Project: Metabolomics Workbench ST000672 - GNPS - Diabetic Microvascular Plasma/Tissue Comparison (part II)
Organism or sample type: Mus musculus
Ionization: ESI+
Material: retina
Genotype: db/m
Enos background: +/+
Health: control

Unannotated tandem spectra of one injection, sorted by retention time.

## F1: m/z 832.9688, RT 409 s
**major** 184.072 / 788.446 / 367.197 / 652.534 / 651.528
**minor** 787.442 / 830.493 / 773.494 / 550.311 / 830.379 / 830.519 / 507.355 / 642.263 / 506.338 / 811.523 / 651.487 / 729.278 / 686.251 / 787.464 / 368.199 / 125.003 / 811.599 / 690.446 / 550.338

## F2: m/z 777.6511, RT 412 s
**major** 777.648 / 184.073
**minor** 636.541 / 388.292 / 387.289 / 390.277 / 391.280 / 361.274 / 414.308

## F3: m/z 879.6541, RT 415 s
**major** 792.553 / 651.535 / 879.653
**minor** 184.073

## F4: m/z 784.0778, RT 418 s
**major** 184.073
**minor** 735.570 / 628.537 / 734.568 / 600.493 / 724.468 / 600.512 / 724.504 / 478.327 / 723.493 / 697.469 / 185.080 / 578.522 / 757.547 / 146.983 / 643.518 / 504.348 / 768.548 / 760.568 / 756.532 / 756.590

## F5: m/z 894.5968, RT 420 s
**major** 836.611 / 753.579
**minor** 811.603 / 184.074 / 835.601

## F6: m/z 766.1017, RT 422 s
**major** 624.515 / 625.515 / 184.074 / 651.529 / 625.539 / 388.292
**minor** 387.289 / 749.513 / 623.497 / 651.555 / 580.525 / 362.268 / 580.545 / 339.293 / 760.585 / 581.540 / 186.084 / 580.567 / 579.525 / 405.291 / 628.512 / 748.565 / 625.588 / 379.269 / 749.542 / 748.591 / 187.078 / 723.479

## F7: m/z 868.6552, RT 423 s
**major** 810.599
**minor** 868.650 / 184.073 / 683.595

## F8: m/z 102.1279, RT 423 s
**major** 102.129 / 60.048 / 60.084
**minor** 58.068

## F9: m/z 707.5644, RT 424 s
**major** 566.519 / 184.073 / 672.503 / 362.279 / 386.276 / 690.515 / 361.274
**minor** 385.274 / 185.074 / 269.229 / 565.518 / 203.181 / 287.233 / 311.241 / 364.290 / 690.558 / 288.235 / 119.085 / 270.230 / 312.235 / 157.097 / 173.137

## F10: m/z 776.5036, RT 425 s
**major** 385.273 / 392.292 / 635.539
**minor** 508.282 / 758.546 / 307.300 / 294.316

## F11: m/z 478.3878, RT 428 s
**major** 88.113 / 478.393

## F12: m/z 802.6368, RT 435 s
**major** 744.589 / 385.274
**minor** 184.073 / 418.308 / 661.555 / 759.521

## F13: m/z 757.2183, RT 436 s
**major** 739.631 / 738.622 / 576.568 / 577.577
**minor** 264.272 / 292.298 / 558.558 / 577.548 / 184.071 / 559.568 / 552.509 / 394.295 / 616.574 / 363.271 / 547.559 / 559.548 / 365.280 / 698.486

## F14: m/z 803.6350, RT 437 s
**major** 745.590 / 579.534 / 184.072
**minor** 744.591 / 788.628 / 760.513 / 385.277 / 419.315 / 413.269 / 386.283 / 418.304 / 662.561 / 788.661 / 225.097

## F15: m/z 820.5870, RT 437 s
**major** 762.600 / 184.073
**minor** 679.565

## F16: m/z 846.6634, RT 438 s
**major** 788.616 / 846.655
**minor** 184.074 / 763.603

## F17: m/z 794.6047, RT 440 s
**major** 794.598 / 653.542
**minor** 184.073 / 652.537

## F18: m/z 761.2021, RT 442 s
**major** 184.073
**minor** 185.076

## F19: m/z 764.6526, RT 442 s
**major** 184.073 / 185.076 / 186.078
**minor** 762.164 / 125.000

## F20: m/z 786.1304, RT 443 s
**major** 184.073
**minor** 762.602 / 784.582 / 726.509

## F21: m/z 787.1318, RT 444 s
**major** 184.073 / 784.580 / 785.583 / 762.601
**minor** 763.602 / 185.076 / 751.524 / 768.642 / 725.510

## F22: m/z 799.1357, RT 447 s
**major** 788.614 / 790.622 / 657.569 / 789.621 / 791.625 / 184.073
**minor** 792.635 / 658.572 / 656.569 / 751.521 / 185.076 / 655.556

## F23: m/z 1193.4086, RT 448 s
**major** 810.594 / 788.611 / 1193.403
**minor** 811.603 / 751.526 / 184.073

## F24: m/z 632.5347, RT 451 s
**major** 262.255 / 95.087

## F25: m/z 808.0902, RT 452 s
**major** 808.090 / 184.072
**minor** 504.341 / 185.076 / 506.359 / 788.613 / 666.581 / 605.552 / 507.366 / 505.344 / 789.645 / 606.555 / 186.076 / 665.954 / 414.311 / 665.448

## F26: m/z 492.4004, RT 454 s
**major** 102.129 / 475.296 / 492.401 / 363.176 / 419.234
**minor** 307.108 / 251.046 / 391.286 / 363.159

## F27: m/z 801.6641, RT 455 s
**major** 783.649 / 801.655 / 621.600
**minor** 603.591 / 264.269 / 184.073 / 265.271 / 620.597 / 790.622 / 591.588

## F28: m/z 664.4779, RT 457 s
**major** 608.394 / 496.269 / 552.331 / 495.266
**minor** 440.207 / 551.326 / 439.203 / 607.395 / 384.144 / 383.140

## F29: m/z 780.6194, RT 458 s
**major** 389.306 / 392.293 / 639.571
**minor** 512.314 / 762.579

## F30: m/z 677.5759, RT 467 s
**major** 677.583
**minor** 579.529 / 59.062 / 660.574 / 313.276

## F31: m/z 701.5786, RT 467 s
**major** 701.587
**minor** 59.063 / 642.577 / 684.408 / 581.524

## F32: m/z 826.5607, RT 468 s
**major** 808.668 / 685.601 / 767.500 / 646.608
**minor** 628.600 / 684.603 / 262.256 / 783.540 / 184.072 / 162.958 / 616.603 / 768.587 / 605.549

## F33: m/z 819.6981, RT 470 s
**major** 819.690
**minor** 184.073 / 761.582 / 640.620 / 802.678 / 622.613 / 760.604 / 634.583 / 429.242 / 732.574 / 636.626 / 591.566

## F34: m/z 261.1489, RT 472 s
**major** 98.976 / 159.033 / 99.979 / 141.001 / 140.002
**minor** 158.994 / 160.046 / 243.191 / 200.059 / 159.977 / 201.064 / 184.098 / 160.031 / 141.036 / 244.128 / 244.147 / 242.980

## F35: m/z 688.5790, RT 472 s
**major** 688.574 / 342.308 / 653.565
**minor** 341.306 / 343.310 / 671.558 / 386.280 / 312.241 / 387.278 / 327.290 / 401.338 / 385.271 / 294.235 / 293.231 / 579.531 / 671.517 / 311.239 / 503.298 / 201.143 / 211.144 / 228.185 / 503.317 / 283.244 / 336.329

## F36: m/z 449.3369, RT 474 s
**major** 449.337 / 59.063

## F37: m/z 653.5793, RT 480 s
**major** 653.582 / 59.064
**minor** 595.593 / 576.559 / 264.273 / 311.231 / 292.291 / 577.570 / 651.547 / 576.584 / 636.378 / 413.260

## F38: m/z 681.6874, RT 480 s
**major** 664.455 / 681.678 / 608.395
**minor** 552.332 / 496.268 / 88.114 / 663.469 / 495.262

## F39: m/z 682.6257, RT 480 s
**major** 665.457 / 682.615 / 553.342 / 88.115
**minor** 497.274 / 496.266 / 609.413 / 665.501 / 552.341 / 311.296 / 609.380

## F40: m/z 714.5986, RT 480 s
**major** 714.599
**minor** 599.510 / 697.568 / 369.332 / 697.510 / 368.324 / 324.326 / 697.472 / 367.315 / 313.275 / 441.321 / 679.581 / 712.278 / 312.225 / 679.552 / 227.176 / 393.244 / 367.277 / 311.272 / 441.339
